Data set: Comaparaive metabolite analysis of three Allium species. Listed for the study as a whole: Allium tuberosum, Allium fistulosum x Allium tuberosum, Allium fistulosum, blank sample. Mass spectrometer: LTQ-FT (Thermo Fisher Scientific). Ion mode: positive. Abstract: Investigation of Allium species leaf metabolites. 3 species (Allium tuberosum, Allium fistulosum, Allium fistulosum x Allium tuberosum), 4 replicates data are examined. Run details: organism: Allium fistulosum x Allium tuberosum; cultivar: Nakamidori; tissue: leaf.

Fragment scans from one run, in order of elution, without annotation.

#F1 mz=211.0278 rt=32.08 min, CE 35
- large, over 30%: 195.120
- medium, 10 to 30%: 94.860 166.930 182.054 189.964 193.010 198.908
- small, up to 10%: 131.948 151.133 169.044 170.143 175.141 179.203 183.172 185.133 192.062

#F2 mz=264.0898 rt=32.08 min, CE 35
- large, over 30%: 249.038
- small, up to 10%: 217.961

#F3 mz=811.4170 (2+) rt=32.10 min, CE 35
- large, over 30%: 680.048 736.299 737.122
- medium, 10 to 30%: 665.778 681.104 722.328 723.079 788.103 793.188 1065.505 1164.555 1165.543
- small, up to 10%: 308.085 666.411 728.014 789.096 794.105 801.667 994.543 1066.603 1166.619 1221.457 1222.527

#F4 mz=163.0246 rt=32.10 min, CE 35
- large, over 30%: 73.028 120.936
- medium, 10 to 30%: 113.136
- small, up to 10%: 87.000 91.089 119.008

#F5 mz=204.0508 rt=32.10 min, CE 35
- large, over 30%: 176.013 176.959
- medium, 10 to 30%: 162.967 165.994 184.938 189.088 191.811
- small, up to 10%: 81.879 120.052 158.115 161.058 164.094 168.068 174.065 179.171 186.035 195.185

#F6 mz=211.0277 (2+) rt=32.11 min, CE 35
- large, over 30%: 189.930 190.671 193.290 195.112
- medium, 10 to 30%: 182.104 192.550 194.497 196.192 197.036 228.909
- small, up to 10%: 95.131 111.150 123.031 137.117 141.155 145.143 151.401 167.087 169.136 169.976 174.271 178.147 181.026 183.167 187.032 199.026 213.329

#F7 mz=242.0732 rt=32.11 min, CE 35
- large, over 30%: 200.958 203.949 224.003
- medium, 10 to 30%: 130.123 196.184 197.188 198.175 206.044 213.758 219.040 233.094
- small, up to 10%: 88.005 92.932 123.053 127.969 150.145 157.008 165.002 166.977 183.191 188.012 199.233 201.951 210.269 230.155 231.081

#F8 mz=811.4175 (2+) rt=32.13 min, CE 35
- large, over 30%: 680.095 736.560
- medium, 10 to 30%: 666.114 722.688 737.401 788.120 1164.497 1165.474
- small, up to 10%: 681.012 789.039 793.271 794.032 801.690 994.474 1065.504 1066.612 1221.531 1222.613

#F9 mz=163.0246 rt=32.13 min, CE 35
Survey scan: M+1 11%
- large, over 30%: 73.020 121.043
- medium, 10 to 30%: 81.084 113.022
- small, up to 10%: 87.096 91.096 119.065

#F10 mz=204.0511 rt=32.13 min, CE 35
- large, over 30%: 175.895 177.045 182.845
- medium, 10 to 30%: 163.041 166.031 168.119 169.158 185.882 191.974 195.144 198.838 200.891
- small, up to 10%: 126.042 130.996 131.921 133.142 142.028 149.959 160.025 161.059 161.928 167.100 170.005 174.183 179.188 180.879 192.942

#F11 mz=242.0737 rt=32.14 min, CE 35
- large, over 30%: 201.088 224.166
- medium, 10 to 30%: 94.931 111.042 122.156 133.176 135.895 143.847 167.017 183.825 186.080 196.230 198.985 200.171 204.020 209.104 212.163 214.063 223.196 225.130
- small, up to 10%: 109.042 164.991 166.088 168.031 197.127 206.028 220.092 222.219

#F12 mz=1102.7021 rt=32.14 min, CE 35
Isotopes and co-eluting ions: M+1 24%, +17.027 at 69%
- large, over 30%: 665.342 666.292 1084.657
- medium, 10 to 30%: 485.263 486.239 608.375 647.357 648.305 892.423 1044.548
- small, up to 10%: 339.248 504.306 607.285 746.473 891.333 893.468 971.536 989.551 1043.776 1083.635

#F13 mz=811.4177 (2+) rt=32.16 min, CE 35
- large, over 30%: 680.083 736.293 737.034
- medium, 10 to 30%: 665.921 666.551 681.086 722.598 788.110 793.309 801.707 1065.453 1164.509 1165.507
- small, up to 10%: 308.207 723.490 728.102 737.950 788.978 994.451 1066.529 1166.531 1221.610 1222.588

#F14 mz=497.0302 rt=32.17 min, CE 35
- large, over 30%: 455.968 478.207 479.055
- medium, 10 to 30%: 274.193 333.123 334.303 335.336 359.208 407.730 414.885 423.040 450.966 455.300 461.384 464.890 475.188 480.092 481.033 481.949 483.016
- small, up to 10%: 147.092 309.977 331.040 374.984 404.157 446.846 453.391 488.222

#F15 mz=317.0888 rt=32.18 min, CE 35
- large, over 30%: 280.285 298.246
- medium, 10 to 30%: 271.158 299.271
- small, up to 10%: 116.153 254.300 261.112 262.250 281.324

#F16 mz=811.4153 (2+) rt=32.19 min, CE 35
- large, over 30%: 736.567
- medium, 10 to 30%: 666.128 679.788 680.526 722.633 737.460 788.061 1164.540 1165.524
- small, up to 10%: 728.068 793.192 793.979 801.777 994.605 1065.523 1066.585 1221.485 1222.622

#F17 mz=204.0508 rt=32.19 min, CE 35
- large, over 30%: 175.953 176.939 194.915
- medium, 10 to 30%: 119.051 163.037 165.997 168.129 169.078 178.990 186.085 190.076
- small, up to 10%: 137.947 139.957 150.094 150.831 156.170 162.125 169.984 174.205 187.091 189.084 193.873 196.220

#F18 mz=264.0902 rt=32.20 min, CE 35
- large, over 30%: 249.021
- medium, 10 to 30%: 218.084 222.979

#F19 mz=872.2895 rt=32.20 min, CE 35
- large, over 30%: 576.846 801.889
- medium, 10 to 30%: 511.734 520.270 567.678 830.179
- small, up to 10%: 377.403 449.685 454.998 455.978 463.873 497.855 511.133 512.441 520.994 554.043 563.455 568.374 577.849 585.869 705.902 795.557 802.837 813.433 836.361 840.620 841.499

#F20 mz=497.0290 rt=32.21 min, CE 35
- large, over 30%: 406.968 451.138 453.333 455.741 479.375 480.530 481.214 482.311 487.962
- medium, 10 to 30%: 274.169 283.128 333.192 335.217 357.141 366.848 392.181 403.080 411.207 415.098 423.038 424.855 426.661 436.373 440.909 461.332 464.035 474.329
- small, up to 10%: 454.410

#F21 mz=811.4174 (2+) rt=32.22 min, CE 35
- large, over 30%: 680.078 736.575
- medium, 10 to 30%: 666.093 737.506 1164.570 1165.569
- small, up to 10%: 681.024 722.357 723.081 728.087 787.847 788.632 793.200 801.697 1065.464 1221.496

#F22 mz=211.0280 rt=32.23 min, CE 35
- large, over 30%: 183.200 193.040 195.006
- medium, 10 to 30%: 170.210 182.110 190.151 196.951 198.889 202.215
- small, up to 10%: 122.977 125.084 128.121 129.039 131.121 153.069 155.201 166.997 188.066 195.852 203.144

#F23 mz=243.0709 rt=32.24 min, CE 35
- large, over 30%: 201.980 225.151
- medium, 10 to 30%: 199.064 200.905 214.910 234.887
- small, up to 10%: 94.986 129.094 150.851 165.164 185.131 186.134 193.153 196.130 197.143 203.061 205.168 209.265 211.166 212.132

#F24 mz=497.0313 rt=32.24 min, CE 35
- large, over 30%: 422.893 476.781 478.449 479.272 481.092
- medium, 10 to 30%: 282.141 285.056 291.227 297.146 303.069 333.231 393.258 403.049 405.293 410.817 415.209 420.779 442.418 450.910 453.231 459.966 464.893 469.212 480.100 481.985 482.882 487.722 488.778

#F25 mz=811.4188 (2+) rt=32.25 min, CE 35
- large, over 30%: 679.809 680.492 736.396 737.031
- medium, 10 to 30%: 666.059 722.638 788.152 793.282 1065.504 1164.565 1165.535
- small, up to 10%: 439.064 723.521 737.908 789.010 794.058 801.695 994.477 1066.420 1166.533 1221.511 1222.415

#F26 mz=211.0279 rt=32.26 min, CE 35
- large, over 30%: 195.107
- medium, 10 to 30%: 182.021 193.085 196.952
- small, up to 10%: 123.002 129.143 137.168 138.156 143.191 153.075 166.983 175.183 179.167 196.137

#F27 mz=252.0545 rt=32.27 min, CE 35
- large, over 30%: 207.168 210.956 243.841
- medium, 10 to 30%: 150.885 208.164 209.896 224.114 228.923 234.261 235.049 236.021 242.949
- small, up to 10%: 133.033 139.085 155.128 176.045 195.214 206.001 209.076 216.061 224.994 237.103 238.281

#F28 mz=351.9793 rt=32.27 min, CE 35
- large, over 30%: 277.166 311.048 323.723 333.152 336.047 336.962
- medium, 10 to 30%: 266.110 275.327 281.031 295.108 296.256 297.227 299.093 305.217 305.995 309.101 310.098 321.696 334.326
- small, up to 10%: 130.829 147.016 170.219 221.145 223.019 282.137 307.033 307.963 349.940

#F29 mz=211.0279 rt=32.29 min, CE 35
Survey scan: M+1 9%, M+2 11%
- large, over 30%: 195.087
- medium, 10 to 30%: 141.053 169.147 170.051 183.209 193.060 196.168 197.063
- small, up to 10%: 137.064 150.987 153.094 155.202 165.141 181.051 181.977 199.028 209.061

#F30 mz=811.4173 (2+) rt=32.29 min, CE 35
- large, over 30%: 736.627
- medium, 10 to 30%: 666.139 679.820 680.531 722.658 737.512 1164.547 1165.526
- small, up to 10%: 787.966 788.657 793.117 801.725 1065.516 1066.535 1221.596 1222.583

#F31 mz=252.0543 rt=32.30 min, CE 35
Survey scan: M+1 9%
- large, over 30%: 207.164 210.965 234.211 243.886
- medium, 10 to 30%: 151.149 206.068 208.028 210.083 215.964 224.028 229.045 231.192 233.240 236.189 243.061
- small, up to 10%: 130.140 169.109 176.156 181.215 189.155 191.866 193.004 220.083 238.036 240.931

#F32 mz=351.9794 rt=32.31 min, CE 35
- large, over 30%: 277.152 315.160 333.247 334.368 336.009 337.001
- medium, 10 to 30%: 105.001 147.007 235.210 262.940 264.905 266.058 281.169 289.148 291.197 296.065 307.791 308.968 311.058 319.131 322.978 324.044
- small, up to 10%: 161.152 205.088 247.103 322.054 330.013 342.344

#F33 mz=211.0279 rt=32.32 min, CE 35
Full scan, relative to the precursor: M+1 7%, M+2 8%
- large, over 30%: 195.006
- medium, 10 to 30%: 182.114 193.156 197.091
- small, up to 10%: 151.135 155.077 165.045 174.996 178.051 179.120 183.143 194.079 199.088 202.087

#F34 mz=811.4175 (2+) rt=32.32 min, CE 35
- large, over 30%: 680.096 736.601
- medium, 10 to 30%: 722.595 737.553 788.098 793.656 1164.571
- small, up to 10%: 665.776 666.434 681.136 723.448 727.984 789.043 801.736 994.412 1065.423 1066.499 1165.534 1221.558 1222.602

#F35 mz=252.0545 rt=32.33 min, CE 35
- large, over 30%: 207.112 211.072
- medium, 10 to 30%: 206.042 224.145 228.937 234.138 244.091
- small, up to 10%: 151.039 164.111 208.118 208.966 225.057 233.041 237.002 239.800 244.902

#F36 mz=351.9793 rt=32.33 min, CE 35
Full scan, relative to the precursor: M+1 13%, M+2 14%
- large, over 30%: 147.037 277.152 281.143 307.077 311.172 323.067 333.224 334.318 335.960 337.038
- medium, 10 to 30%: 239.727 265.895 267.030 282.141 293.240 293.998 299.007 301.019 305.038 305.847 307.953 310.160 320.188 321.727 324.040 325.062 342.165
- small, up to 10%: 296.285

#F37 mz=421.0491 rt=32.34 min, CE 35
- large, over 30%: 162.004 165.207 346.812 363.154 376.709 379.162 385.256 388.888 396.157 396.828 397.991 402.297 403.308 405.038 411.457
- medium, 10 to 30%: 177.852 249.127 274.056 314.657 333.337 362.154 366.073 375.176 380.120 384.350 394.786 405.670 412.437

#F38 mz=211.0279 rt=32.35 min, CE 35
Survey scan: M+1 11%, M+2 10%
- large, over 30%: 195.120
- medium, 10 to 30%: 193.068 197.038 201.923
- small, up to 10%: 111.105 135.038 137.092 175.147 182.942 190.067 193.955

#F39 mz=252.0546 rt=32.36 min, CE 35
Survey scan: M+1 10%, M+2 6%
- large, over 30%: 207.076 210.971 243.154 244.095
- medium, 10 to 30%: 151.130 187.991 206.175 224.212 229.079 231.263 234.170 235.207 236.016
- small, up to 10%: 150.036 163.053 175.914 182.127 208.042 209.941 220.139 222.943 226.182 227.772 232.747

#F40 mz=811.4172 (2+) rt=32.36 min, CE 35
- large, over 30%: 679.828 680.494 736.367 737.053 788.122
- medium, 10 to 30%: 666.065 722.679 793.212 1065.481 1164.513 1165.573 1221.600
- small, up to 10%: 667.036 727.696 728.496 737.970 789.029 794.110 801.307 802.081 994.503 995.532 1066.528 1166.566 1222.560

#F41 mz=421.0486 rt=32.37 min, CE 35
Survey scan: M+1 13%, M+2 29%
- large, over 30%: 137.099 147.123 273.253 308.190 315.131 339.255 374.961 378.059 379.240 402.330 403.156 405.317 407.886 408.788 411.000
- medium, 10 to 30%: 245.035 253.043 267.025 269.246 310.673 336.297 357.430 359.069 375.993 380.155 397.158 406.104 407.226

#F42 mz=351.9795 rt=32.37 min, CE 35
- large, over 30%: 277.221 324.066 333.237 334.185 336.025 336.985
- medium, 10 to 30%: 147.127 262.914 295.902 306.111 307.081 308.112 311.142 315.035 322.671 342.366
- small, up to 10%: 156.891 165.105 247.277 252.031 253.104 266.111 297.135 298.357 305.018 310.164 320.055 325.084

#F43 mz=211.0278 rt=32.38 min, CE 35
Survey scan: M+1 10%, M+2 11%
- large, over 30%: 193.201 195.104
- medium, 10 to 30%: 130.979 136.857 169.905 174.998 181.868 190.103 197.029
- small, up to 10%: 81.077 95.084 135.071 155.133 163.030 167.020 169.096 190.897 198.959

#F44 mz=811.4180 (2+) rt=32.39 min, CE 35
- large, over 30%: 680.534 736.598
- medium, 10 to 30%: 666.084 679.814 722.701 737.557 788.048 1164.555
- small, up to 10%: 727.828 793.233 793.945 801.725 1065.428 1165.538 1221.623

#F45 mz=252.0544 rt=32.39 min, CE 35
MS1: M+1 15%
- large, over 30%: 207.149 211.088 234.225 243.855
- medium, 10 to 30%: 151.063 206.008 208.209 224.092 229.009 237.116
- small, up to 10%: 86.104 109.040 120.947 130.082 147.140 167.085 168.209 174.121 182.154 189.174 195.168 196.177 215.034 225.007 232.936 236.189 241.078

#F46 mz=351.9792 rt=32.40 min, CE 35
- large, over 30%: 307.183 323.191 333.189 334.249 335.929 337.113
- medium, 10 to 30%: 225.042 239.240 265.289 266.084 293.877 296.216 308.084 309.086 311.095 324.014
- small, up to 10%: 143.113 184.074 195.217 241.101 253.082 267.149 281.135 282.036 305.865 310.076 320.294 338.183

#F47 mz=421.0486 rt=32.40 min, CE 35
- large, over 30%: 273.159 303.294 310.302 340.135 346.983 350.139 375.873 377.131 379.104 380.124 383.142 389.216 393.195 400.756 403.439 407.150 409.302 411.684
- medium, 10 to 30%: 136.961 211.008 250.136 252.230 266.156 274.906 277.195 308.074 369.809 405.048

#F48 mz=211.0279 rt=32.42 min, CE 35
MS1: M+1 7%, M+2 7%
- large, over 30%: 194.993
- medium, 10 to 30%: 165.084 193.141
- small, up to 10%: 128.953 137.054 141.180 152.988 154.949 167.809 169.175 169.978 174.209 183.088 190.101 191.213 202.215

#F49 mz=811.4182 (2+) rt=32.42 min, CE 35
- large, over 30%: 680.161 736.576
- medium, 10 to 30%: 666.017 722.595 737.508 788.125 793.307 1164.572
- small, up to 10%: 667.036 681.030 728.566 789.104 794.087 801.861 1065.485 1066.499 1165.541 1166.649 1221.555 1222.556

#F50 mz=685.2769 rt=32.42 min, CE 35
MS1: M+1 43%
- large, over 30%: 325.090 492.157
- medium, 10 to 30%: 307.127 351.122 518.212
- small, up to 10%: 293.101 474.847

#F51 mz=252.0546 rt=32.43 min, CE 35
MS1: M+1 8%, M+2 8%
- large, over 30%: 207.219 211.017 244.136
- medium, 10 to 30%: 130.111 151.033 206.165 210.115 223.936 228.973 233.041 234.136
- small, up to 10%: 87.103 116.952 121.116 131.174 147.079 162.014 175.156 181.861 189.080 196.050 208.096 224.967 230.976 236.964 248.009
